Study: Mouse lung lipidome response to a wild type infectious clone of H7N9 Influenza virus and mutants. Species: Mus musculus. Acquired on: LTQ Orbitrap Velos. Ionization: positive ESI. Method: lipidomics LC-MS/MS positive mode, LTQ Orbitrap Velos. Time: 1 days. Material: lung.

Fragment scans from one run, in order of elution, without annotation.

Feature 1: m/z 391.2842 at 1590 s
<pre>
113.0656:3557
148.9532:9980
166.9989:1886
261.0106:2078
279.1317:10000
279.7682:457
346.1165:409
373.2930:837
</pre>

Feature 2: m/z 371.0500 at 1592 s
<pre>
129.0835:1100
146.9893:1189
195.0392:2244
241.0837:1260
259.1661:4595
269.0498:340
295.0112:877
311.0822:1252
325.2878:549
326.2462:386
329.0147:10000
329.8468:302
352.3134:333
353.1706:2837
355.0684:9136
</pre>

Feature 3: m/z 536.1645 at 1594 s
<pre>
147.0657:633
149.0449:7163
167.0554:1716
221.0840:1375
223.0635:726
225.0428:921
239.0946:677
281.0513:7866
299.0618:10000
326.9653:958
341.0177:906
344.9762:3804
355.0697:313
359.0283:1372
415.0370:1471
</pre>

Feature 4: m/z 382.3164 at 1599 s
<pre>
103.0170:10000
175.0261:6689
239.2803:373
294.2325:323
322.2149:490
337.1216:2686
337.9383:338
364.3305:2556
365.3629:1142
</pre>

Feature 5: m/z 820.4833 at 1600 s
<pre>
184.0131:395
431.3215:404
536.2550:406
620.4229:501
627.1665:688
634.6625:1410
635.5599:7471
671.5464:455
679.6300:748
697.7523:451
702.4728:458
714.4169:679
715.3295:433
733.4830:1013
761.4431:431
773.5708:6206
784.5186:1201
788.6991:521
789.4683:10000
801.9263:1511
802.6619:3450
803.6141:475
</pre>

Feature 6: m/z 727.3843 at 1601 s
<pre>
369.2087:975
370.2400:1148
448.2776:386
592.6958:497
607.7042:687
617.4025:316
629.5658:1153
646.6642:369
653.4761:2517
654.4014:8794
664.5743:482
667.6505:531
669.3834:10000
670.6934:464
679.7412:370
709.4210:1791
710.4386:350
</pre>

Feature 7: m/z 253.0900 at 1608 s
<pre>
121.1401:364
137.0806:715
165.2168:335
168.9969:1143
193.1002:2966
195.0136:4551
197.1634:1417
207.1023:1331
211.0282:6582
217.1454:2229
225.1739:475
235.1949:10000
236.1546:456
</pre>

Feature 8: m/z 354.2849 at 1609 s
<pre>
103.0741:10000
175.0574:7373
266.9684:876
309.2333:378
336.3268:1250
337.2393:3567
</pre>

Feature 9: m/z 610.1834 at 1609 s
<pre>
149.0448:1752
167.0552:365
221.0841:2698
239.0948:1229
266.9989:448
281.0513:1593
285.0096:3018
299.0616:1812
344.9769:439
355.0697:10000
400.9845:1025
415.0370:871
418.9950:637
</pre>

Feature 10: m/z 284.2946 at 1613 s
<pre>
154.0710:393
166.1256:551
171.8478:784
184.1096:476
192.9296:2455
211.1032:407
222.9872:1282
224.1867:733
225.0156:1873
226.1944:775
239.1506:7080
240.0963:507
242.2435:835
243.1156:592
248.2207:1278
249.1558:634
256.1849:480
257.0308:552
266.2827:4529
267.0517:9077
267.9583:1464
284.2904:10000
</pre>

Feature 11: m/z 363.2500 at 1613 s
<pre>
104.9924:1526
109.1017:1158
142.9241:649
149.0231:10000
171.0646:591
184.0238:583
195.9567:500
198.0199:524
199.1714:576
251.0482:1227
263.2783:559
272.1267:659
295.1109:576
307.1077:2222
352.1739:570
</pre>

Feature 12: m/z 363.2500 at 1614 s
<pre>
99.0695:3560
149.0093:3113
195.1753:479
233.1247:420
247.0937:10000
265.1396:1781
281.1149:671
303.0317:495
305.1702:485
307.1900:557
317.3659:495
345.2846:2461
346.3380:385
</pre>

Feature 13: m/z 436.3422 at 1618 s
<pre>
98.9842:6870
100.1121:10000
140.9748:557
149.0230:1696
184.0726:663
199.2412:612
213.8133:653
239.8820:580
251.0457:1464
330.3927:618
436.3485:2585
</pre>

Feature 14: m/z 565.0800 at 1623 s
<pre>
161.1120:546
217.2143:624
355.2662:609
371.0415:10000
389.4656:502
419.4053:1838
455.3044:811
477.3560:470
489.2684:1407
491.3143:540
493.8693:638
504.6755:812
505.5244:2004
506.5780:549
507.3588:1367
519.6605:1421
520.6565:628
528.6305:654
529.4999:897
546.5355:2135
547.5234:5347
548.5254:1382
</pre>

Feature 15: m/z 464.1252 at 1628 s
<pre>
99.0238:409
113.0125:415
123.0424:349
141.0881:321
195.1088:327
303.2173:385
334.2471:788
365.3547:308
383.1733:473
400.4057:340
401.2712:992
403.6902:414
404.3448:824
418.2450:513
419.2343:4492
428.4679:628
445.3836:2659
446.4216:4929
447.1068:10000
</pre>

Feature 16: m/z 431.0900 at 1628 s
<pre>
98.9842:8979
149.0449:2644
150.0437:384
151.0414:1053
167.0554:612
208.9529:2979
210.9500:1658
311.2945:1688
312.2975:334
320.9190:648
326.9865:381
341.0173:1166
342.0185:1103
343.0157:6499
359.0285:1935
360.0293:1892
361.0259:10000
431.0872:1708
</pre>

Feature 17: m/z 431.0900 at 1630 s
<pre>
208.9177:399
237.0756:700
311.3193:951
318.8743:1812
320.8670:4004
340.9948:1776
341.9437:1764
342.9872:10000
413.3262:741
415.0319:681
</pre>

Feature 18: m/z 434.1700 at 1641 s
<pre>
237.0572:2625
322.9491:378
385.1499:10000
416.4970:870
417.1713:2793
</pre>

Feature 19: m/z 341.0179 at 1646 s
<pre>
95.0973:1292
109.1068:1099
137.0817:1792
187.0033:754
210.9700:1333
239.2085:1304
253.3192:842
263.2187:1360
267.2591:2585
281.2104:6372
282.9179:2025
285.2077:3308
295.2788:2244
296.2106:1226
299.2644:3926
300.0613:1355
305.2640:1749
309.2393:1466
323.2473:10000
324.2710:1868
325.0598:2627
326.0883:2484
</pre>

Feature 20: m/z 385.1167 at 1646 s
<pre>
103.0754:451
149.0448:1414
163.0604:10000
181.0710:2805
237.0788:456
281.0511:1846
297.0457:362
299.0616:2130
324.3261:3904
</pre>

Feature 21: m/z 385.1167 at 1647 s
<pre>
163.0028:10000
281.1262:899
324.3491:2905
340.2612:585
367.4125:1131
</pre>

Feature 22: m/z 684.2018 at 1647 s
<pre>
149.0449:3940
167.0551:865
207.0315:478
221.0842:3652
223.0639:796
225.0428:4170
239.0947:2094
266.9985:492
281.0506:1528
285.0096:3738
299.0619:2251
324.9863:689
341.0179:5967
342.9921:418
355.0695:2654
359.0286:10000
400.9848:1520
418.9938:490
429.0830:537
494.2585:350
</pre>

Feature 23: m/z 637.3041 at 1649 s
<pre>
337.0233:635
393.0863:1481
469.1151:546
525.1788:4043
581.2418:10000
637.3028:1122
</pre>

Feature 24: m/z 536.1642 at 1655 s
<pre>
147.0656:385
149.0448:5752
167.0553:1396
221.0840:1157
223.0633:1021
225.0426:387
239.0947:651
281.0511:7476
299.0617:10000
326.9656:643
341.0172:1003
344.9761:2600
359.0287:1493
415.0364:4136
</pre>

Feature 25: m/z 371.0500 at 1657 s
<pre>
128.9561:1058
146.9450:1306
194.9771:2366
241.0833:1214
259.1951:3804
268.9539:554
294.9903:934
311.0566:916
325.3375:412
328.9527:10000
329.9813:301
353.1476:2456
354.2163:314
355.0504:6846
</pre>

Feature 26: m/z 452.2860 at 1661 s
<pre>
258.2110:780
295.1587:425
320.8705:363
379.1493:399
389.2198:1583
392.2399:1152
394.0815:394
395.0543:320
399.2530:359
407.1994:10000
409.3382:461
416.2635:519
417.3940:301
418.3589:321
433.4520:681
434.3715:4177
435.3613:1984
</pre>

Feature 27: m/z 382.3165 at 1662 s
<pre>
103.0583:10000
175.1495:5381
300.8403:400
322.3864:422
336.3490:467
337.3001:2300
346.6692:352
364.2602:2595
365.2391:1636
</pre>

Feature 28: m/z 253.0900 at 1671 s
<pre>
97.0559:327
123.1029:443
137.1526:853
151.1642:742
153.0665:509
169.0725:1278
175.0413:355
179.2116:625
189.2176:384
193.0773:1110
194.9892:3923
197.1759:905
207.2400:931
209.1889:501
210.1234:391
211.0184:7422
211.9673:325
217.1851:1602
225.1271:605
235.1205:10000
</pre>

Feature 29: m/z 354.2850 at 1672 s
<pre>
103.0644:10000
175.0491:6914
266.9422:1289
309.0118:489
336.3854:1318
337.1821:3218
</pre>

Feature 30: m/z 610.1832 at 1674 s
<pre>
147.0660:417
149.0448:4504
167.0554:1110
221.0842:5225
225.0432:630
239.0947:2559
266.9987:1537
268.9782:465
281.0512:3005
285.0096:10000
299.0616:3833
311.2944:2327
326.9647:350
344.9766:1311
355.0696:7871
400.9845:2450
415.0351:547
418.9951:1543
</pre>

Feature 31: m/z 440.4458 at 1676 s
<pre>
235.2188:316
335.2150:337
341.2676:578
377.3851:695
380.3659:721
381.2783:514
382.3254:529
395.3211:10000
404.2746:430
405.4562:782
422.2671:2495
423.2915:5430
</pre>

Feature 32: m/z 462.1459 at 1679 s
<pre>
399.3387:1038
417.2269:705
444.4818:2430
445.1297:10000
</pre>

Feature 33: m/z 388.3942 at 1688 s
<pre>
100.1137:834
135.1283:585
193.0368:668
195.0517:714
207.2060:665
225.2405:591
229.1609:662
258.2053:840
283.1072:734
296.3504:4933
297.3522:1934
307.2169:1722
309.2415:656
325.1830:9705
328.0995:1328
329.1506:596
331.0709:677
342.2090:578
343.1731:10000
344.2413:1170
370.2088:3259
371.2127:4608
</pre>

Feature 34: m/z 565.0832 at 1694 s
<pre>
206.9658:335
256.2118:313
341.3032:676
358.0192:635
371.0587:10000
400.1605:304
419.2958:578
427.4149:550
458.7070:371
459.3104:302
460.2862:1597
502.1973:445
504.5112:676
505.4633:1337
507.3654:1332
509.3039:498
519.4017:659
520.3015:627
529.3239:339
546.6613:2847
547.5203:1855
</pre>

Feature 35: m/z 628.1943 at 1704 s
<pre>
206.9722:555
223.0062:3354
341.2310:4312
342.2357:1532
354.9690:1688
371.0541:10000
445.1091:3572
592.6256:525
593.2794:3606
609.6911:580
610.3885:1048
611.2220:557
</pre>

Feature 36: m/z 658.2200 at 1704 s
<pre>
207.0065:689
208.0761:507
209.0549:373
223.0365:2878
223.9923:1091
225.0211:1948
297.0530:516
299.0249:419
355.0875:1744
356.0653:1366
357.0804:3472
371.1097:5342
372.1055:5400
373.0735:10000
391.1466:307
445.0807:1512
446.1417:1500
447.1464:4712
579.0563:374
595.0766:4390
</pre>

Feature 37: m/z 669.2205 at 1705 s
<pre>
312.3131:1858
447.0150:2157
484.3686:6462
539.5309:2165
545.5677:1856
547.8697:1915
557.4207:2053
569.2666:1775
571.5933:7517
593.4785:2816
606.5153:4033
609.3713:2075
611.3074:4916
613.3786:5217
623.5576:3157
624.4399:1796
633.4101:1715
650.6732:4143
651.5890:10000
652.5678:2466
653.1987:2321
656.4505:2064
</pre>

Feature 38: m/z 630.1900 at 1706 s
<pre>
207.0287:1906
223.0776:4905
224.0665:1149
225.0504:2142
241.0471:692
345.2570:1832
355.1133:965
357.1041:2542
371.0854:6167
372.1308:3086
373.0508:10000
391.2422:968
445.2613:770
446.3804:1476
447.1963:5903
555.6119:745
567.3953:1660
594.5627:1741
595.3088:5884
611.9107:1027
612.5856:2338
613.4510:2695
</pre>

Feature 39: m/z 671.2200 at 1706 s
<pre>
195.0431:4248
351.2313:1548
385.2925:1307
431.2861:1476
483.3141:2285
484.3096:1973
488.9689:1549
541.2103:1729
547.4266:1555
551.3757:1343
565.4420:1376
571.5057:1431
572.5321:2395
573.4976:6978
579.5655:1564
590.4175:1324
595.5038:1677
611.5788:2532
618.3436:1351
652.5831:3652
653.4973:10000
654.5134:1483
</pre>

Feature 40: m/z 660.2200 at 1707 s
<pre>
208.9884:793
222.9742:1826
223.9947:1556
224.9890:2700
226.0172:1036
354.9903:579
356.1047:836
357.0587:3359
358.0767:1433
359.1137:1616
371.0782:2250
372.0922:2245
373.0964:10000
374.0724:4661
375.1031:6226
446.2518:619
447.1004:3003
448.1353:1984
449.1551:4707
596.1000:739
597.1119:5625
641.9105:578
</pre>

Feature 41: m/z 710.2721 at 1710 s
<pre>
214.1526:916
338.8965:870
350.3371:858
352.0872:856
371.1494:1172
422.4629:825
453.1540:1251
468.5477:814
519.4805:835
522.2007:864
525.4761:4697
612.5123:2137
629.6014:3438
634.5168:1565
636.5422:1182
647.5477:4502
650.3380:1262
654.5298:1155
665.6478:2751
692.5298:10000
693.5579:2080
701.2439:1498
</pre>

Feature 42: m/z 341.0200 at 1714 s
<pre>
81.1072:1576
83.1190:1429
95.1245:2208
109.1008:2578
111.0859:1599
123.0942:1924
137.0569:1989
151.1002:884
165.1330:713
191.1285:572
249.2260:1461
265.2814:790
267.2742:5684
281.2264:1923
285.3098:10000
296.1850:988
299.0971:2030
322.3285:1159
323.2058:2534
324.2319:711
324.9229:1344
326.0927:1310
</pre>

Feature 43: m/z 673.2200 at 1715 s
<pre>
255.1581:793
297.1784:714
373.0854:793
409.3315:752
429.3488:974
483.4776:759
517.2640:981
532.4993:743
574.7816:1033
575.4319:1180
578.0223:1656
584.7622:858
595.3148:761
595.9698:2644
612.7002:834
613.4097:1757
628.5647:1827
637.7592:1581
638.4927:2115
654.5327:2330
655.4072:10000
656.5035:2122
</pre>

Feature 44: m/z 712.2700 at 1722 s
<pre>
311.1951:2590
372.9950:2211
397.3000:1889
475.5132:3597
519.3577:2112
522.3694:2487
527.5445:3877
571.5146:6302
588.7070:2412
600.4022:2385
608.2558:2237
614.4482:4115
625.4071:4634
631.5572:3140
652.6323:1988
653.4319:1918
654.6097:4075
656.4556:4740
676.5898:2460
693.8263:1796
694.5707:10000
695.4985:6554
</pre>

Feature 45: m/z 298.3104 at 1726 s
<pre>
180.1533:304
193.0622:506
199.0176:973
210.2554:327
220.0946:337
238.2435:712
239.2802:1355
244.2669:302
248.9935:484
252.1470:717
253.1619:7064
253.8974:433
256.1075:551
262.2979:1100
263.2953:1427
280.2827:10000
282.1433:1146
</pre>

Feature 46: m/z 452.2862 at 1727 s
<pre>
151.1313:481
221.0581:323
258.3031:1190
277.2044:315
295.1194:454
318.1622:520
327.2814:307
351.3909:446
365.9099:322
375.9098:370
389.4093:1246
392.3424:631
394.4408:999
406.3554:1062
407.2420:10000
411.3836:423
416.2847:703
417.4203:374
418.0594:321
434.2629:6821
435.3412:3633
436.2588:406
</pre>

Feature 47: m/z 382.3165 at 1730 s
<pre>
103.0312:10000
175.0188:5264
322.2155:902
324.2279:529
337.3103:2035
364.3060:1996
365.3072:1113
</pre>

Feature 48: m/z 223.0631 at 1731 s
<pre>
163.0441:382
176.9456:1583
205.0890:1742
206.9728:10000
209.0061:356
</pre>

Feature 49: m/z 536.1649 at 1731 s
<pre>
147.0657:388
149.0449:5708
167.0553:1182
221.0842:1254
223.0634:930
225.0427:408
239.0949:582
281.0512:7646
299.0618:10000
326.9658:629
341.0178:1057
344.9763:2119
359.0285:1487
415.0366:4834
</pre>

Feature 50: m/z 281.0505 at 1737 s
<pre>
105.0372:806
109.1377:692
113.0772:500
123.1116:605
125.0158:605
153.1144:425
181.1358:353
195.0795:438
197.1306:612
205.1516:484
207.0677:395
211.1219:502
221.1250:4050
223.2139:968
225.1902:442
235.1987:1083
239.0138:1444
240.0413:473
245.1776:1503
246.2323:370
263.1560:10000
264.1678:786
</pre>

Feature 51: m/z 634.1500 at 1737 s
<pre>
95.0863:70
109.1010:78
634.1509:10000
</pre>

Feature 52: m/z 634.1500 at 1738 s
<pre>
253.1473:72
504.2702:107
522.4534:76
558.2252:71
560.0356:66
571.3143:76
573.3711:69
574.2878:70
577.3641:71
578.2599:87
589.3575:210
590.4531:76
591.6349:71
598.5028:105
615.5712:341
616.5512:812
617.4855:681
625.3414:75
634.1483:10000
</pre>

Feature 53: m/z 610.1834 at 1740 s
<pre>
149.0451:2462
167.0555:502
221.0843:3254
222.0847:1633
239.0950:1526
240.0965:616
266.9999:523
267.9980:431
281.0507:1412
282.0513:1136
285.0096:3413
286.0097:2651
299.0618:2076
300.0618:1776
344.9766:439
355.0700:7520
356.0706:10000
400.9855:699
401.9841:1488
415.0381:557
416.0365:847
419.9969:813
</pre>

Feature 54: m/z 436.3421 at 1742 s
<pre>
98.9843:3772
100.1121:10000
149.0229:3184
167.0010:845
235.9403:505
237.0676:555
258.3019:525
333.1521:553
430.8636:648
436.3407:627
</pre>

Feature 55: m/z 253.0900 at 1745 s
<pre>
123.1327:783
125.1235:304
127.0906:414
133.1411:332
137.0723:304
139.1504:384
147.0532:497
151.1266:565
165.1251:391
168.9576:1086
177.1963:378
189.1557:396
193.0909:1816
195.0165:4231
197.0847:1113
207.0605:828
211.0518:7520
212.0187:429
217.2182:2266
225.2110:443
235.1487:10000
</pre>

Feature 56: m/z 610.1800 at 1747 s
<pre>
149.0448:2269
167.0553:481
221.0841:3496
225.0435:339
239.0948:1714
266.9988:627
281.0512:1913
285.0096:5068
299.0618:2544
344.9757:764
355.0697:10000
400.9848:1608
415.0364:926
418.9951:921
</pre>

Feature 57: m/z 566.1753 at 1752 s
<pre>
223.0136:951
280.9817:2123
297.0376:2971
298.9672:2524
371.0649:500
372.0551:1560
410.2144:659
448.2794:470
461.0955:933
467.4195:518
468.3947:1006
485.4285:732
498.0986:471
503.3792:3530
506.3306:836
507.4887:1198
521.0859:10000
522.4694:726
530.4321:746
547.4919:766
548.4379:4607
549.5443:1328
</pre>

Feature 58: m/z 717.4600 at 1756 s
<pre>
96.0812:490
184.0733:1947
219.1743:3237
255.1746:375
274.0826:350
311.2370:977
330.1425:251
338.2480:1686
425.2173:334
467.2649:1666
481.2807:7354
499.2917:4849
699.4515:397
717.4585:10000
</pre>

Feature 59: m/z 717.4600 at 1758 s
<pre>
338.2455:359
467.3257:2037
481.3134:10000
499.3129:1242
619.5883:723
654.5852:398
661.4779:316
699.4863:1432
</pre>

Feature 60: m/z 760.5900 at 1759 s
<pre>
183.9849:10000
281.0994:2347
281.9844:852
283.0347:1445
343.0331:513
355.1495:387
357.0828:350
417.0441:452
429.1119:617
430.1746:793
431.1466:936
445.4222:300
503.1437:732
504.1714:1564
505.1687:2305
506.3131:440
575.5925:4744
619.6512:333
716.2047:359
742.7809:1460
743.7161:710
</pre>

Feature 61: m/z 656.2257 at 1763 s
<pre>
206.9871:764
223.0093:2771
297.0964:414
355.0451:3545
371.0643:10000
389.0180:349
429.0221:313
445.1240:3550
593.1320:2649
638.4164:302
639.4681:308
</pre>

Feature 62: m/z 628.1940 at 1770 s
<pre>
223.0487:552
269.2266:641
341.2648:10000
342.2616:4094
355.2863:341
371.1086:1058
417.2629:389
433.2410:321
445.1663:729
523.4782:306
529.3807:333
547.4783:790
564.5638:457
565.3800:887
567.6013:492
570.3181:356
583.3845:461
592.5845:484
593.3977:425
609.4489:618
610.4266:800
611.5166:1249
</pre>

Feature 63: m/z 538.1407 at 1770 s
<pre>
149.0449:9453
150.0438:1361
151.0416:2317
167.0549:2563
184.0724:1161
221.0845:1095
223.0637:1321
281.0511:7061
282.0517:2808
283.0483:8179
299.0614:8286
300.0619:3716
301.0589:10000
322.9153:1138
343.0152:1536
344.9752:1373
346.9740:3479
361.0264:2241
415.0378:1064
417.0346:8247
419.8527:3503
478.8648:2186
</pre>
